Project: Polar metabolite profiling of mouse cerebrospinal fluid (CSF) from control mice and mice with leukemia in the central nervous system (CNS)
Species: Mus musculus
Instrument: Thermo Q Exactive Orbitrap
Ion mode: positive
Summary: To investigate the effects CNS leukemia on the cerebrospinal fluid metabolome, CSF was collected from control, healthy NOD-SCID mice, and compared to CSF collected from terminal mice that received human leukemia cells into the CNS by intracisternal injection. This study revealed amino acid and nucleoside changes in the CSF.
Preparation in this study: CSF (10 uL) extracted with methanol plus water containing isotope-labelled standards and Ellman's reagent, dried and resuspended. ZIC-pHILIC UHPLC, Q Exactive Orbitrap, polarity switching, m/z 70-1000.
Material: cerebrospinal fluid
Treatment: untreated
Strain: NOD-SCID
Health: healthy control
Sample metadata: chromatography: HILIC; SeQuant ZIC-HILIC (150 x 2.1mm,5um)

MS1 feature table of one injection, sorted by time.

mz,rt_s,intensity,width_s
206.150,599,2.1e5,22
285.119,599,2.1e5,11
134.045,600,5.7e5,13
407.030,600,4.2e5,8
301.102,600,3.7e5,61
219.133,600,3.3e5,21
105.074,600,2.6e5,13
364.086,600,2.6e5,21
125.107,600,2.5e5,53
370.075,600,2.1e5,35
139.055,602,1.6e6,10
329.061,602,1.2e6,21
305.086,602,5.2e5,40
467.126,602,3.3e5,6
331.113,602,2.8e5,45
84.064,602,2.6e5,33
419.081,603,2.5e6,16
299.037,603,1.5e6,14
454.118,603,1.2e6,18
459.074,603,9.7e5,16
437.092,603,9.5e5,19
279.118,603,8.5e5,16
482.150,603,5.9e5,45
201.039,603,4.3e5,18
530.054,603,2.8e5,8
304.186,603,2.5e5,10
221.076,605,1.9e6,65
321.044,605,1.3e6,18
602.155,605,9.2e5,13
176.055,605,9.0e5,19
360.149,605,5.6e5,21
271.092,605,5.6e5,41
98.984,605,3.9e5,11
333.140,605,3.7e5,11
305.133,605,2.2e5,14
247.044,607,1.4e6,18
342.138,607,1.3e6,11
173.021,607,1.1e6,11
321.053,607,1.0e6,13
366.083,607,8.1e5,11
270.044,607,6.3e5,18
383.749,607,5.2e5,32
442.118,607,4.7e5,35
339.120,607,3.8e5,13
315.011,607,3.1e5,13
171.028,607,2.7e5,22
185.184,607,2.5e5,37
277.150,608,1.3e6,14
161.128,608,4.6e5,35
365.105,608,4.4e5,37
287.158,608,4.0e5,11
156.149,608,3.2e5,61
152.070,608,2.3e5,13
536.181,610,2.6e5,8
267.097,610,2.3e5,8
388.144,611,6.0e5,33
282.859,611,5.8e5,25
192.067,611,5.1e5,24
201.159,611,4.6e5,70
417.065,611,2.6e5,10
164.128,613,1.5e6,40
359.060,613,1.0e6,25
166.080,613,7.7e5,24
361.736,613,5.9e5,25
234.181,613,5.3e5,30
166.015,613,5.0e5,25
166.083,613,4.9e5,18
74.098,613,4.6e5,38
166.058,613,3.5e5,14
100.039,613,2.9e5,57
215.139,613,2.6e5,29
377.106,615,5.4e5,11
213.040,615,2.5e5,11
292.102,616,1.6e6,32
175.082,616,7.6e5,13
389.070,616,6.3e5,32
423.078,616,5.3e5,10
416.175,616,4.9e5,21
263.076,616,4.8e5,29
72.044,616,4.7e5,33
177.095,616,4.0e5,145
308.133,616,3.2e5,22
542.134,616,2.8e5,13
231.069,616,2.8e5,16
199.071,616,2.2e5,10
222.097,618,2.6e6,19
166.063,618,2.0e6,25
173.092,618,1.9e6,13
189.087,618,1.0e6,22
166.062,618,9.2e5,30
313.542,618,9.0e5,37
167.154,618,6.4e5,397
279.154,618,6.3e5,21
245.149,618,5.5e5,49
298.100,618,5.4e5,11
216.014,618,5.3e5,11
384.093,618,5.0e5,21
248.123,618,4.7e5,21
234.024,618,4.2e5,16
409.270,618,4.0e5,11
